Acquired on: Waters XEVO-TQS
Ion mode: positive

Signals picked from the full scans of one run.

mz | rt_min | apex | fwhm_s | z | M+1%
543.469 | 6.95 | 1.3e8 | 8 | - | -
543.533 | 6.95 | 1.3e8 | 8 | - | -
543.597 | 6.95 | 1.3e8 | 8 | - | -
543.661 | 6.95 | 1.3e8 | 8 | - | -
543.725 | 6.95 | 1.3e8 | 6 | - | -
543.789 | 6.95 | 1.3e8 | 8 | - | -
543.853 | 6.95 | 1.3e8 | 8 | - | -
543.917 | 6.95 | 1.3e8 | 6 | - | -
543.981 | 6.95 | 1.3e8 | 6 | - | -
587.772 | 6.95 | 1.3e8 | 10 | - | -
587.708 | 6.95 | 1.3e8 | 10 | - | -
587.644 | 6.95 | 1.3e8 | 10 | - | -
587.580 | 6.95 | 1.3e8 | 10 | - | -
587.388 | 6.95 | 1.3e8 | 6 | - | -
565.237 | 6.95 | 1.3e8 | 6 | - | -
565.365 | 6.95 | 1.3e8 | 6 | - | -
565.493 | 6.95 | 1.3e8 | 6 | - | -
565.685 | 6.95 | 1.3e8 | 8 | - | -
565.749 | 6.95 | 1.3e8 | 10 | - | -
565.813 | 6.95 | 1.3e8 | 10 | - | -
542.893 | 6.95 | 1.3e8 | 8 | - | -
521.125 | 6.95 | 1.3e8 | 8 | - | -
521.894 | 6.95 | 1.3e8 | 8 | - | -
521.061 | 6.95 | 1.3e8 | 8 | - | -
521.830 | 6.95 | 1.3e8 | 8 | - | -
521.766 | 6.95 | 1.3e8 | 8 | - | -
520.997 | 6.95 | 1.3e8 | 6 | - | -
520.933 | 6.95 | 1.3e8 | 8 | - | -
521.958 | 6.95 | 1.2e8 | 8 | - | -
499.037 | 6.98 | 1.3e8 | 8 | - | -
499.101 | 6.98 | 1.3e8 | 10 | - | -
499.166 | 6.98 | 1.3e8 | 8 | - | -
499.230 | 6.98 | 1.3e8 | 8 | - | -
499.294 | 6.98 | 1.3e8 | 8 | - | -
499.358 | 6.98 | 1.3e8 | 8 | - | -
499.422 | 6.98 | 1.3e8 | 8 | - | -
499.486 | 6.98 | 1.3e8 | 8 | - | -
499.550 | 6.98 | 1.3e8 | 8 | - | -
499.614 | 6.98 | 1.3e8 | 8 | - | -
499.678 | 6.98 | 1.3e8 | 8 | - | -
499.742 | 6.98 | 1.3e8 | 8 | - | -
804.734 | 6.98 | 1.3e8 | 8 | - | -
804.670 | 6.98 | 1.3e8 | 10 | - | -
804.606 | 6.98 | 1.3e8 | 10 | - | -
804.094 | 6.98 | 1.3e8 | 10 | - | -
804.030 | 6.98 | 1.3e8 | 10 | - | -
803.966 | 6.98 | 1.3e8 | 8 | - | -
804.798 | 6.98 | 1.3e8 | 8 | - | -
805.566 | 6.98 | 1.3e8 | 8 | - | -
805.502 | 6.98 | 1.3e8 | 8 | - | -
805.438 | 6.98 | 1.3e8 | 8 | - | -
805.374 | 6.98 | 1.3e8 | 8 | - | -
805.310 | 6.98 | 1.3e8 | 8 | - | -
804.862 | 6.98 | 1.3e8 | 8 | - | -
805.246 | 6.98 | 1.3e8 | 8 | - | -
805.118 | 6.98 | 1.3e8 | 8 | - | -
805.054 | 6.98 | 1.3e8 | 8 | - | -
804.990 | 6.98 | 1.3e8 | 8 | - | -
804.926 | 6.98 | 1.3e8 | 8 | - | -
805.182 | 6.98 | 1.3e8 | 8 | - | -
849.226 | 6.98 | 1.3e8 | 8 | - | -
849.162 | 6.98 | 1.3e8 | 8 | - | -
849.098 | 6.98 | 1.3e8 | 8 | - | -
805.630 | 6.98 | 1.3e8 | 8 | - | -
848.970 | 6.98 | 1.3e8 | 8 | - | -
848.906 | 6.98 | 1.3e8 | 6 | - | -
848.842 | 6.98 | 1.3e8 | 8 | - | -
848.778 | 6.98 | 1.3e8 | 8 | - | -
848.714 | 6.98 | 1.3e8 | 8 | - | -
848.010 | 6.98 | 1.3e8 | 8 | - | -
849.034 | 6.98 | 1.3e8 | 8 | - | -
849.674 | 6.98 | 1.3e8 | 6 | - | -
849.610 | 6.98 | 1.3e8 | 6 | - | -
849.546 | 6.98 | 1.3e8 | 8 | - | -
849.482 | 6.98 | 1.3e8 | 8 | - | -
849.418 | 6.98 | 1.3e8 | 8 | - | -
849.354 | 6.98 | 1.3e8 | 8 | - | -
849.290 | 6.98 | 1.3e8 | 8 | - | -
805.694 | 6.98 | 1.3e8 | 8 | - | -
498.973 | 6.98 | 1.3e8 | 10 | - | -
499.806 | 6.98 | 1.3e8 | 10 | - | -
499.934 | 6.98 | 1.3e8 | 10 | - | -
849.738 | 6.98 | 1.3e8 | 6 | - | -
847.946 | 6.98 | 1.3e8 | 8 | - | -
499.870 | 6.98 | 1.3e8 | 12 | - | -
498.909 | 6.98 | 1.3e8 | 12 | - | -
499.998 | 6.98 | 1.3e8 | 10 | - | -
803.902 | 6.98 | 1.3e8 | 8 | - | -
849.802 | 6.98 | 1.3e8 | 6 | - | -
805.758 | 6.98 | 1.3e8 | 8 | - | -
498.845 | 6.98 | 1.2e8 | 10 | - | -
629.450 | 7.02 | 1.3e8 | 6 | - | -
540.076 | 7.02 | 1.3e8 | 6 | - | -
540.140 | 7.02 | 1.3e8 | 6 | - | -
540.268 | 7.02 | 1.3e8 | 6 | - | -
540.332 | 7.02 | 1.3e8 | 6 | - | -
540.396 | 7.02 | 1.3e8 | 6 | - | -
584.699 | 7.02 | 1.3e8 | 6 | - | -
146.745 | 7.02 | 1.3e8 | 29 | - | -
584.635 | 7.02 | 1.3e8 | 6 | - | -
147.001 | 7.02 | 1.3e8 | 29 | - | -
584.763 | 7.02 | 1.3e8 | 6 | - | -
761.137 | 7.02 | 1.3e8 | 8 | - | -
761.649 | 7.02 | 1.3e8 | 8 | - | -
761.585 | 7.02 | 1.3e8 | 8 | - | -
761.522 | 7.02 | 1.3e8 | 8 | - | -
761.457 | 7.02 | 1.3e8 | 8 | - | -
761.393 | 7.02 | 1.3e8 | 8 | - | -
761.329 | 7.02 | 1.3e8 | 8 | - | -
761.265 | 7.02 | 1.3e8 | 8 | - | -
761.201 | 7.02 | 1.3e8 | 8 | - | -
359.398 | 7.02 | 1.3e8 | 169 | - | -
716.324 | 7.02 | 1.3e8 | 12 | - | -
716.388 | 7.02 | 1.3e8 | 12 | - | -
716.452 | 7.02 | 1.3e8 | 10 | - | -
760.625 | 7.02 | 1.3e8 | 10 | - | -
716.516 | 7.02 | 1.3e8 | 10 | - | -
760.561 | 7.02 | 1.3e8 | 10 | - | -
760.497 | 7.02 | 1.3e8 | 12 | - | -
760.433 | 7.02 | 1.3e8 | 12 | - | -
760.369 | 7.02 | 1.3e8 | 12 | - | -
760.305 | 7.02 | 1.3e8 | 12 | - | -
760.241 | 7.02 | 1.3e8 | 12 | - | -
760.177 | 7.02 | 1.3e8 | 10 | - | -
760.113 | 7.02 | 1.3e8 | 10 | - | -
760.049 | 7.02 | 1.3e8 | 10 | - | -
759.985 | 7.02 | 1.3e8 | 10 | - | -
759.921 | 7.02 | 1.3e8 | 8 | - | -
716.260 | 7.02 | 1.3e8 | 10 | - | -
760.753 | 7.02 | 1.3e8 | 8 | - | -
760.689 | 7.02 | 1.3e8 | 10 | - | -
760.881 | 7.02 | 1.3e8 | 8 | - | -
760.945 | 7.02 | 1.3e8 | 8 | - | -
761.009 | 7.02 | 1.3e8 | 8 | - | -
760.817 | 7.02 | 1.3e8 | 8 | - | -
761.073 | 7.02 | 1.3e8 | 8 | - | -
673.687 | 7.02 | 1.3e8 | 6 | - | -
805.822 | 7.02 | 1.1e8 | 8 | - | -
146.873 | 7.05 | 1.3e8 | 29 | - | -
146.809 | 7.05 | 1.3e8 | 29 | - | -
146.681 | 7.05 | 1.3e8 | 29 | - | -
146.617 | 7.05 | 1.3e8 | 29 | - | -
146.937 | 7.05 | 1.3e8 | 29 | - | -
147.194 | 7.05 | 1.3e8 | 29 | - | -
147.130 | 7.05 | 1.3e8 | 29 | - | -
147.065 | 7.05 | 1.3e8 | 165 | - | -
144.440 | 7.09 | 1.3e8 | 167 | - | -
146.553 | 7.09 | 1.3e8 | 27 | - | -
358.438 | 7.15 | 1.3e8 | 169 | - | -
678.489 | 7.22 | 1.3e8 | 8 | - | -
678.425 | 7.22 | 1.3e8 | 8 | - | -
678.297 | 7.22 | 1.3e8 | 8 | - | -
678.233 | 7.22 | 1.3e8 | 8 | - | -
678.553 | 7.22 | 1.3e8 | 8 | - | -
678.617 | 7.22 | 1.3e8 | 8 | - | -
678.681 | 7.22 | 1.3e8 | 6 | - | -
634.507 | 7.26 | 1.3e8 | 8 | - | -
634.443 | 7.26 | 1.3e8 | 10 | - | -
634.379 | 7.26 | 1.3e8 | 8 | - | -
634.315 | 7.26 | 1.3e8 | 8 | - | -
634.251 | 7.26 | 1.3e8 | 8 | - | -
634.187 | 7.26 | 1.3e8 | 8 | - | -
634.123 | 7.26 | 1.3e8 | 8 | - | -
634.571 | 7.26 | 1.3e8 | 8 | - | -
502.559 | 7.26 | 1.3e8 | 8 | - | -
502.623 | 7.26 | 1.3e8 | 8 | - | -
502.495 | 7.26 | 1.3e8 | 8 | - | -
502.431 | 7.26 | 1.3e8 | 8 | - | -
501.983 | 7.26 | 1.3e8 | 8 | - | -
502.047 | 7.26 | 1.3e8 | 8 | - | -
502.111 | 7.26 | 1.3e8 | 8 | - | -
502.175 | 7.26 | 1.3e8 | 8 | - | -
502.239 | 7.26 | 1.3e8 | 8 | - | -
502.303 | 7.26 | 1.3e8 | 8 | - | -
502.367 | 7.26 | 1.3e8 | 8 | - | -
571.639 | 7.26 | 1.3e8 | 8 | - | -
571.703 | 7.26 | 1.3e8 | 8 | - | -
571.767 | 7.26 | 1.3e8 | 8 | - | -
571.831 | 7.26 | 1.3e8 | 8 | - | -
571.895 | 7.26 | 1.3e8 | 8 | - | -
571.575 | 7.26 | 1.3e8 | 8 | - | -
570.166 | 7.26 | 1.3e8 | 10 | - | -
570.230 | 7.26 | 1.3e8 | 12 | - | -
570.294 | 7.26 | 1.3e8 | 10 | - | -
571.447 | 7.26 | 1.3e8 | 8 | - | -
571.511 | 7.26 | 1.3e8 | 8 | - | -
571.959 | 7.26 | 1.3e8 | 6 | - | -
569.974 | 7.26 | 1.3e8 | 10 | - | -
546.414 | 7.26 | 1.3e8 | 8 | - | -
546.478 | 7.26 | 1.3e8 | 8 | - | -
546.542 | 7.26 | 1.3e8 | 8 | - | -
546.606 | 7.26 | 1.3e8 | 8 | - | -
545.966 | 7.26 | 1.3e8 | 8 | - | -
546.350 | 7.26 | 1.3e8 | 8 | - | -
546.030 | 7.26 | 1.3e8 | 8 | - | -
546.094 | 7.26 | 1.3e8 | 8 | - | -
546.158 | 7.26 | 1.3e8 | 8 | - | -
546.222 | 7.26 | 1.3e8 | 8 | - | -
546.286 | 7.26 | 1.3e8 | 8 | - | -
590.589 | 7.26 | 1.3e8 | 8 | - | -
590.525 | 7.26 | 1.3e8 | 8 | - | -
590.461 | 7.26 | 1.3e8 | 8 | - | -
590.397 | 7.26 | 1.3e8 | 8 | - | -
590.333 | 7.26 | 1.3e8 | 8 | - | -
590.269 | 7.26 | 1.3e8 | 8 | - | -
590.205 | 7.26 | 1.3e8 | 8 | - | -
590.141 | 7.26 | 1.3e8 | 8 | - | -
590.013 | 7.26 | 1.3e8 | 8 | - | -
569.782 | 7.26 | 1.3e8 | 6 | - | -
569.846 | 7.26 | 1.3e8 | 6 | - | -
569.910 | 7.26 | 1.3e8 | 8 | - | -
590.077 | 7.26 | 1.3e8 | 8 | - | -
360.102 | 7.26 | 1.3e8 | 157 | - | -
359.846 | 7.26 | 1.3e8 | 159 | - | -
359.910 | 7.26 | 1.3e8 | 159 | - | -
359.974 | 7.26 | 1.3e8 | 159 | - | -
360.038 | 7.26 | 1.3e8 | 159 | - | -
361.383 | 7.26 | 1.3e8 | 167 | - | -
361.447 | 7.26 | 1.3e8 | 161 | - | -
360.422 | 7.26 | 1.3e8 | 167 | - | -
252.083 | 7.26 | 1.3e8 | 71 | - | -
251.955 | 7.26 | 1.3e8 | 69 | - | -
251.827 | 7.26 | 1.3e8 | 71 | - | -
251.699 | 7.26 | 1.3e8 | 27 | - | -
251.763 | 7.26 | 1.3e8 | 69 | - | -
359.462 | 7.26 | 1.3e8 | 165 | - | -
359.526 | 7.26 | 1.3e8 | 165 | - | -
359.590 | 7.26 | 1.3e8 | 161 | - | -
359.654 | 7.26 | 1.3e8 | 159 | - | -
359.718 | 7.26 | 1.3e8 | 159 | - | -
359.782 | 7.26 | 1.3e8 | 159 | - | -
634.635 | 7.26 | 1.3e8 | 8 | - | -
362.023 | 7.26 | 1.3e8 | 128 | - | -
590.653 | 7.26 | 1.3e8 | 8 | - | -
571.383 | 7.26 | 1.3e8 | 6 | - | -
570.358 | 7.26 | 1.3e8 | 10 | - | -
634.059 | 7.26 | 1.3e8 | 8 | - | -
634.699 | 7.26 | 1.3e8 | 8 | - | -
458.062 | 7.26 | 1.2e8 | 8 | - | -
458.254 | 7.26 | 1.2e8 | 8 | - | -
458.318 | 7.26 | 1.2e8 | 8 | - | -
458.190 | 7.26 | 1.2e8 | 8 | - | -
362.215 | 7.26 | 1.2e8 | 128 | - | -
458.446 | 7.26 | 1.2e8 | 8 | - | -
458.382 | 7.26 | 1.2e8 | 8 | - | -
502.687 | 7.26 | 1.2e8 | 8 | - | -
570.422 | 7.26 | 1.2e8 | 12 | - | -
458.126 | 7.26 | 1.2e8 | 8 | - | -
458.510 | 7.26 | 1.2e8 | 8 | - | -
570.550 | 7.26 | 1.1e8 | 12 | - | -
634.763 | 7.26 | 1.1e8 | 8 | - | -
457.998 | 7.26 | 1.1e8 | 8 | - | -
570.038 | 7.29 | 1.3e8 | 10 | - | -
570.102 | 7.29 | 1.3e8 | 10 | - | -
570.486 | 7.29 | 1.2e8 | 10 | - | -
144.888 | 7.32 | 1.3e8 | 171 | - | -
144.952 | 7.32 | 1.3e8 | 171 | - | -
145.016 | 7.32 | 1.3e8 | 171 | - | -
145.144 | 7.32 | 1.3e8 | 171 | - | -
145.208 | 7.32 | 1.3e8 | 171 | - | -
145.080 | 7.32 | 1.3e8 | 171 | - | -
144.568 | 7.32 | 1.3e8 | 171 | - | -
144.696 | 7.32 | 1.3e8 | 171 | - | -
144.760 | 7.32 | 1.3e8 | 171 | - | -
144.824 | 7.32 | 1.3e8 | 171 | - | -
144.632 | 7.32 | 1.3e8 | 171 | - | -
144.504 | 7.36 | 1.3e8 | 169 | - | -
145.272 | 7.39 | 1.3e8 | 167 | - | -
573.175 | 7.43 | 1.3e8 | 6 | - | -
573.239 | 7.43 | 1.3e8 | 8 | - | -
573.559 | 7.43 | 1.3e8 | 16 | - | -
573.303 | 7.43 | 1.3e8 | 8 | - | -
596.095 | 7.43 | 1.3e8 | 6 | - | -
595.967 | 7.43 | 1.3e8 | 6 | - | -
595.839 | 7.43 | 1.3e8 | 6 | - | -
595.775 | 7.43 | 1.3e8 | 6 | - | -
595.711 | 7.43 | 1.3e8 | 6 | - | -
595.327 | 7.43 | 1.3e8 | 6 | - | -
595.263 | 7.43 | 1.3e8 | 6 | - | -
595.199 | 7.43 | 1.3e8 | 6 | - | -
595.135 | 7.43 | 1.3e8 | 6 | - | -
146.873 | 7.46 | 1.3e8 | 137 | - | -
573.623 | 7.46 | 1.3e8 | 16 | - | -
573.495 | 7.46 | 1.3e8 | 14 | - | -
573.431 | 7.46 | 1.3e8 | 8 | - | -
573.367 | 7.46 | 1.3e8 | 8 | - | -
688.604 | 7.53 | 1.3e8 | 6 | - | -
688.540 | 7.53 | 1.3e8 | 6 | - | -
688.476 | 7.53 | 1.3e8 | 8 | - | -
688.412 | 7.53 | 1.3e8 | 8 | - | -
688.348 | 7.53 | 1.3e8 | 8 | - | -
688.284 | 7.53 | 1.3e8 | 8 | - | -
688.220 | 7.53 | 1.3e8 | 8 | - | -
688.156 | 7.53 | 1.3e8 | 6 | - | -
688.092 | 7.53 | 1.3e8 | 6 | - | -
688.028 | 7.53 | 1.3e8 | 6 | - | -
820.290 | 7.53 | 1.3e8 | 10 | - | -
687.964 | 7.53 | 1.3e8 | 6 | - | -
688.668 | 7.53 | 1.3e8 | 6 | - | -
540.396 | 7.53 | 1.2e8 | 12 | - | -
540.204 | 7.53 | 1.2e8 | 12 | - | -
540.460 | 7.53 | 1.2e8 | 14 | - | -
540.268 | 7.53 | 1.2e8 | 12 | - | -
540.332 | 7.53 | 1.1e8 | 12 | - | -
687.900 | 7.53 | 1.1e8 | 6 | - | -
540.524 | 7.53 | 1.1e8 | 14 | - | -
361.383 | 7.56 | 1.3e8 | 167 | - | -
360.422 | 7.56 | 1.3e8 | 167 | - | -
358.438 | 7.73 | 1.3e8 | 169 | - | -
145.208 | 7.87 | 1.3e8 | 171 | - | -
145.272 | 7.87 | 1.3e8 | 167 | - | -
360.422 | 7.87 | 1.3e8 | 167 | - | -
359.526 | 7.87 | 1.3e8 | 165 | - | -
146.873 | 7.97 | 1.3e8 | 137 | - | -
251.507 | 8.04 | 1.3e8 | 39 | - | -
146.809 | 8.07 | 1.3e8 | 137 | - | -
252.019 | 8.07 | 1.3e8 | 71 | - | -
251.891 | 8.07 | 1.3e8 | 69 | - | -
254.004 | 8.07 | 1.1e8 | 35 | - | -
361.447 | 8.14 | 1.3e8 | 161 | - | -
252.147 | 8.14 | 1.3e8 | 43 | - | -
251.635 | 8.14 | 1.3e8 | 43 | - | -
359.590 | 8.14 | 1.3e8 | 161 | - | -
251.571 | 8.14 | 1.3e8 | 41 | - | -
252.212 | 8.14 | 1.3e8 | 41 | - | -
252.276 | 8.14 | 1.2e8 | 35 | - | -
359.910 | 8.17 | 1.3e8 | 159 | - | -
359.974 | 8.17 | 1.3e8 | 159 | - | -
146.873 | 8.17 | 1.3e8 | 137 | - | -
359.654 | 8.17 | 1.3e8 | 159 | - | -
359.718 | 8.17 | 1.3e8 | 159 | - | -
253.748 | 8.17 | 1.1e8 | 35 | - | -
144.440 | 8.21 | 1.3e8 | 167 | - | -
146.809 | 8.21 | 1.3e8 | 137 | - | -
146.681 | 8.21 | 1.3e8 | 137 | - | -
146.937 | 8.21 | 1.3e8 | 137 | - | -
147.065 | 8.21 | 1.3e8 | 165 | - | -
147.001 | 8.21 | 1.3e8 | 137 | - | -
360.102 | 8.21 | 1.3e8 | 157 | - | -
360.166 | 8.21 | 1.3e8 | 151 | - | -
359.846 | 8.21 | 1.3e8 | 159 | - | -
360.038 | 8.21 | 1.3e8 | 159 | - | -
359.782 | 8.21 | 1.3e8 | 159 | - | -
147.130 | 8.24 | 1.3e8 | 137 | - | -
362.984 | 8.24 | 1.3e8 | 131 | - | -
362.663 | 8.24 | 1.3e8 | 128 | - | -
362.599 | 8.24 | 1.2e8 | 128 | - | -
363.240 | 8.24 | 1.2e8 | 100 | - | -
146.745 | 8.28 | 1.3e8 | 137 | - | -
360.230 | 8.28 | 1.3e8 | 139 | - | -
361.511 | 8.28 | 1.3e8 | 147 | - | -
362.919 | 8.28 | 1.3e8 | 128 | - | -
361.895 | 8.28 | 1.3e8 | 128 | - | -
360.294 | 8.28 | 1.3e8 | 133 | - | -
362.856 | 8.28 | 1.3e8 | 131 | - | -
362.791 | 8.28 | 1.3e8 | 128 | - | -
363.112 | 8.28 | 1.3e8 | 128 | - | -
362.087 | 8.28 | 1.3e8 | 128 | - | -
363.048 | 8.28 | 1.3e8 | 131 | - | -
363.176 | 8.28 | 1.3e8 | 128 | - | -
362.727 | 8.28 | 1.3e8 | 128 | - | -
535.210 | 8.31 | 1.3e8 | 6 | - | -
535.274 | 8.31 | 1.3e8 | 6 | - | -
535.338 | 8.31 | 1.3e8 | 6 | - | -
535.466 | 8.31 | 1.3e8 | 8 | - | -
535.530 | 8.31 | 1.3e8 | 8 | - | -
535.594 | 8.31 | 1.3e8 | 12 | - | -
535.659 | 8.31 | 1.3e8 | 14 | - | -
535.723 | 8.31 | 1.3e8 | 14 | - | -
535.787 | 8.31 | 1.3e8 | 14 | - | -
491.291 | 8.31 | 1.3e8 | 10 | - | -
491.547 | 8.31 | 1.3e8 | 12 | - | -
513.315 | 8.31 | 1.3e8 | 8 | - | -
513.507 | 8.31 | 1.3e8 | 10 | - | -
513.571 | 8.31 | 1.3e8 | 10 | - | -
513.635 | 8.31 | 1.3e8 | 8 | - | -
513.443 | 8.31 | 1.3e8 | 10 | - | -
146.617 | 8.31 | 1.3e8 | 137 | - | -
146.553 | 8.31 | 1.3e8 | 137 | - | -
147.194 | 8.31 | 1.3e8 | 137 | - | -
361.959 | 8.31 | 1.3e8 | 128 | - | -
535.851 | 8.31 | 1.3e8 | 14 | - | -
535.146 | 8.31 | 1.3e8 | 6 | - | -
535.082 | 8.31 | 1.3e8 | 6 | - | -
535.915 | 8.31 | 1.3e8 | 14 | - | -
491.419 | 8.34 | 1.3e8 | 16 | - | -
491.483 | 8.34 | 1.3e8 | 16 | - | -
832.390 | 8.34 | 1.3e8 | 12 | - | -
832.518 | 8.34 | 1.3e8 | 14 | - | -
145.336 | 8.38 | 1.3e8 | 137 | - | -
147.258 | 8.38 | 1.3e8 | 135 | - | -
788.601 | 8.38 | 1.3e8 | 10 | - | -
788.473 | 8.38 | 1.3e8 | 10 | - | -
788.409 | 8.38 | 1.3e8 | 12 | - | -
788.281 | 8.38 | 1.3e8 | 10 | - | -
744.429 | 8.38 | 1.3e8 | 10 | - | -
744.364 | 8.38 | 1.3e8 | 12 | - | -
744.300 | 8.38 | 1.3e8 | 16 | - | -
744.236 | 8.38 | 1.3e8 | 10 | - | -
744.493 | 8.38 | 1.3e8 | 12 | - | -
